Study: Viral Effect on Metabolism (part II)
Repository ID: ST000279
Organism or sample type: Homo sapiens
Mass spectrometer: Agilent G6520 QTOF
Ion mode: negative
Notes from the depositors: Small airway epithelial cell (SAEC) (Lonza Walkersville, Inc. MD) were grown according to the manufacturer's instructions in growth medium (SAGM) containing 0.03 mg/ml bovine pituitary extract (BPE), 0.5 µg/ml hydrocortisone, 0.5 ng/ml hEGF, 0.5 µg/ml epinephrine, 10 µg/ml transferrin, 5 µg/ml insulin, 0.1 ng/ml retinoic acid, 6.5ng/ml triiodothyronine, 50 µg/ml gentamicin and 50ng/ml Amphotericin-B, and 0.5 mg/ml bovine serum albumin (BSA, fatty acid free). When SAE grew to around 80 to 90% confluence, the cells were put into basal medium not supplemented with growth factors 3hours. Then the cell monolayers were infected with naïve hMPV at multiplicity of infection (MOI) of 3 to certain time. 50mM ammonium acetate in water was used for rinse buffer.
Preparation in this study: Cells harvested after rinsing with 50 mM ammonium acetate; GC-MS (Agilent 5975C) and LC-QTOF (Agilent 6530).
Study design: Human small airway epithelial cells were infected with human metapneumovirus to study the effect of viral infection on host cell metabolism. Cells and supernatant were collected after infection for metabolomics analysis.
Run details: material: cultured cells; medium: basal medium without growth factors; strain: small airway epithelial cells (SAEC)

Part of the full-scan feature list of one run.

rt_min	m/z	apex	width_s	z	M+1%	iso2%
2.96	679.320	6.4e3	8	1	34	14
2.96	807.424	5.8e3	9	1	45	21
2.96	822.421	3.9e3	12	-	-	-
2.98	1089.633	5.6e3	16	1	59	24
3.00	478.292	4.2e4	12	-	-	-
3.00	436.282	3.6e4	12	1	24	-
3.00	820.409	7.2e3	12	1	45	-
3.00	500.276	6.4e3	12	1	31	-
3.00	778.397	6.4e3	11	1	39	19
3.01	441.252	7.6e3	9	1	26	14
3.01	778.401	6.3e3	14	1	40	19
3.03	293.179	8.7e4	8	1	16	7
3.03	353.200	3.5e4	9	1	19	8
3.03	397.225	1.7e4	10	1	22	9
3.03	635.294	1.3e4	8	1	33	16
3.03	485.278	3.8e3	11	-	-	-
3.05	299.132	1.5e4	8	1	18	-
3.05	476.277	6.1e3	14	1	25	-
3.05	695.316	4.2e3	9	1	36	17
3.06	309.173	5.1e4	8	1	18	-
3.06	479.292	1.3e4	15	-	-	-
3.06	452.276	8.6e3	15	1	29	-
3.08	651.289	7.1e3	8	1	32	18
3.11	450.261	1.3e4	14	1	24	-
3.13	339.201	4.6e3	19	1	25	-
3.13	393.372	4.5e3	10	1	33	-
3.15	265.148	6.9e4	9	1	16	6
3.15	607.262	1.1e4	9	1	31	12
3.15	230.986	4.4e3	53	-	-	-
3.16	250.144	1.3e4	8	1	18	-
3.20	303.199	1.6e4	10	1	20	-
3.20	325.183	1.5e4	10	1	20	8
3.20	367.356	4.8e3	11	1	34	-
3.21	404.104	7.2e3	36	1	17	-
3.21	247.047	4.7e3	23	-	-	-
3.25	248.973	1.8e4	69	1	4	-
3.26	365.341	6.0e3	10	1	27	-
3.28	311.167	1.4e4	11	1	20	9
3.28	472.183	5.0e3	17	-	-	-
3.30	285.100	1.2e4	299	-	-	-
3.33	367.105	3.8e4	24	1	15	7
3.33	275.168	1.5e4	12	1	16	-
3.35	366.108	9.4e3	26	-	-	-
3.38	297.152	6.1e3	10	1	20	-
3.41	311.294	5.7e3	13	1	27	-
3.45	915.594	4.5e3	15	-	-	-
3.48	913.579	4.5e3	15	1	61	-
3.50	887.565	2.2e5	14	1	50	-
3.50	309.279	8.9e3	11	1	28	-
3.51	130.087	1.6e5	46	1	8	1
3.51	885.549	8.5e4	14	1	50	-
3.51	249.019	6.0e3	8	-	-	-
3.51	209.081	5.7e3	7	-	-	-
3.53	134.047	2.4e5	30	1	7	-
3.53	883.533	1.2e4	17	1	54	-
3.53	873.578	6.5e3	15	1	58	35
3.53	871.567	5.2e3	14	1	51	-
3.55	305.248	1.5e4	12	1	24	-
3.55	307.263	1.2e4	12	1	25	-
3.55	379.250	7.6e3	15	1	28	-
3.56	283.264	1.3e6	12	1	19	2
3.56	509.348	5.6e3	13	-	-	-
3.58	463.326	9.0e3	13	1	34	9
3.58	847.565	7.8e3	16	-	-	-
3.60	859.533	9.7e4	16	1	48	-
3.60	845.553	9.7e3	17	1	54	-
3.60	321.211	5.1e3	15	1	23	-
3.61	861.549	1.6e5	16	1	46	-
3.61	857.517	1.9e4	15	1	52	-
3.61	328.230	9.6e3	13	-	-	-
3.61	303.232	4.9e3	12	1	25	-
3.66	281.248	1.7e5	13	1	19	-
3.68	279.233	2.5e4	13	-	-	-
3.70	835.533	1.5e5	15	1	43	12
3.70	833.518	1.4e5	14	1	46	-
3.70	269.248	1.0e4	14	1	20	-
3.70	166.051	8.5e3	10	1	12	-
3.70	821.551	8.4e3	16	1	51	16
3.70	819.537	6.8e3	14	1	55	-
3.71	831.501	1.8e4	15	1	46	-
3.73	983.994	1.3e4	4	1	18	-
3.73	955.972	1.2e4	4	1	18	-
3.73	1176.235	9.8e3	4	1	38	-
3.73	280.236	5.2e3	15	-	-	-
3.75	793.522	7.8e3	13	1	45	-
3.76	807.502	8.0e4	14	1	45	20
3.76	435.295	7.1e3	13	1	30	9
3.78	255.233	9.1e5	13	1	16	2
3.78	805.486	2.1e4	14	1	47	-
3.78	217.030	1.3e4	68	-	-	-
3.78	113.024	1.2e4	58	-	-	-
3.80	366.108	1.3e4	21	-	-	-
3.80	481.318	6.5e3	15	1	33	-
3.80	351.220	6.0e3	12	1	27	15
3.81	143.035	5.8e3	32	-	-	-
3.83	296.135	1.7e5	28	1	13	3
3.83	215.033	3.5e4	69	1	9	-
3.83	89.025	2.6e4	32	-	-	-
3.83	310.148	1.4e4	43	-	-	-
3.83	779.470	7.7e3	14	1	44	-
3.83	535.303	6.6e3	17	1	33	-
3.85	161.045	1.1e4	36	1	9	-
3.85	198.075	8.6e3	75	-	-	-
3.86	179.056	1.1e5	35	-	-	-
3.86	253.217	6.5e4	14	1	19	-
3.86	367.105	5.6e4	20	1	16	6
3.86	297.243	2.5e4	17	1	20	-
3.86	399.111	1.2e4	29	1	22	-
3.86	269.147	4.3e3	39	-	-	-
3.86	251.201	4.1e3	14	1	22	-
3.86	533.286	4.0e3	19	-	-	-
3.88	71.014	4.7e3	39	-	-	-
3.88	283.030	4.7e3	25	-	-	-
3.90	241.217	1.3e4	16	1	20	-
3.90	101.025	5.4e3	41	-	-	-
3.91	509.287	3.4e4	18	1	30	9
3.91	210.075	4.3e3	33	-	-	-
3.95	59.014	1.3e4	107	-	-	-
3.95	529.157	1.1e4	28	1	26	11
3.95	180.060	7.7e3	37	-	-	-
3.95	269.216	6.2e3	5	-	-	-
3.98	507.271	6.2e3	19	1	34	-
4.01	227.202	5.4e4	15	1	15	2
4.10	269.213	1.0e4	17	1	21	-
4.11	225.186	7.3e3	16	1	19	-
4.11	481.256	6.2e3	20	-	-	-
4.20	193.054	9.1e3	281	-	-	-
4.21	299.259	1.7e4	19	1	22	4
4.21	177.042	5.9e3	270	-	-	-
4.25	247.045	7.0e3	71	-	-	-
4.25	336.249	5.2e3	46	-	-	-
4.30	255.132	4.1e4	58	1	14	-
4.30	271.105	1.5e4	58	-	-	-
4.30	118.076	1.4e4	61	-	-	-
4.30	199.170	1.1e4	19	1	16	-
4.31	328.143	4.1e4	51	1	19	-
4.31	380.085	1.0e4	62	-	-	-
4.33	343.114	1.3e4	46	-	-	-
4.33	234.042	4.1e3	55	-	-	-
4.35	156.064	9.3e3	67	-	-	-
4.36	116.072	2.2e6	60	1	6	-
4.36	342.152	3.8e4	55	1	21	7
4.38	458.187	2.6e5	42	1	19	5
4.38	377.085	2.1e5	60	1	14	35
4.38	244.137	1.2e4	18	1	17	8
4.40	597.247	6.3e3	54	1	30	-
4.45	496.143	6.2e3	60	-	-	-
4.50	342.112	5.8e4	42	-	-	-
4.50	480.168	1.8e4	65	1	22	-
4.50	271.227	4.3e3	26	1	23	-
4.51	472.188	1.3e4	85	-	-	-
4.55	175.043	1.1e5	293	-	-	-
4.58	208.071	1.0e4	298	-	-	-
4.58	822.285	5.4e3	43	-	-	-
4.63	207.069	6.8e4	299	-	-	-
4.66	176.045	1.4e4	290	-	-	-
4.68	456.171	6.1e3	40	-	-	-
4.71	253.123	1.6e4	18	1	22	-
4.71	171.139	1.3e4	21	1	14	-
4.73	399.070	4.2e3	34	-	-	-
4.75	341.109	5.0e5	65	1	13	3
4.75	683.224	8.1e4	37	1	28	9
4.75	402.132	6.2e3	29	-	-	-
4.76	363.090	2.7e4	61	-	-	-
4.76	506.186	8.8e3	17	1	27	-
4.78	982.992	1.7e5	4	1	20	4
4.78	119.036	1.5e5	5	1	7	-
4.78	966.997	1.0e5	4	1	21	-
4.78	805.985	7.4e4	4	1	16	2
4.78	966.001	6.4e4	5	-	-	-
4.78	1033.988	4.9e4	4	1	22	-
4.78	1040.039	3.0e4	4	1	25	6
4.78	955.972	2.8e4	4	1	22	33
4.78	1176.235	2.6e4	4	1	37	-
4.78	996.011	2.5e4	4	1	21	-
4.78	705.205	1.7e4	27	1	29	10
4.78	311.166	4.3e3	9	-	-	-
4.78	882.997	4.2e3	4	-	-	-
4.80	164.071	3.6e4	33	1	12	-
4.80	940.000	6.2e3	5	1	24	-
4.81	1151.705	1.4e4	32	-	-	-
4.81	141.016	8.9e3	174	1	7	-
4.81	721.179	5.4e3	29	-	-	-
4.81	1153.716	5.4e3	32	1	45	-
4.83	401.128	3.5e4	30	-	-	-
4.83	364.094	4.1e3	62	-	-	-
4.86	1152.709	9.2e3	31	-	-	-
4.86	239.077	8.5e3	37	1	12	-
4.86	490.159	8.3e3	14	1	28	13
4.91	157.123	4.5e4	27	1	10	2
4.91	404.103	4.0e4	21	1	16	5
4.91	114.056	3.0e4	56	-	-	-
4.91	545.197	2.0e4	16	1	29	9
4.93	148.044	1.6e4	38	-	-	-
4.93	567.179	4.4e3	17	1	32	-
4.96	138.019	9.5e3	13	1	10	-
4.98	201.038	3.9e3	52	-	-	-
5.10	203.082	9.7e4	30	1	14	-
5.10	249.029	5.5e3	15	-	-	-
5.11	129.056	1.4e4	42	-	-	-
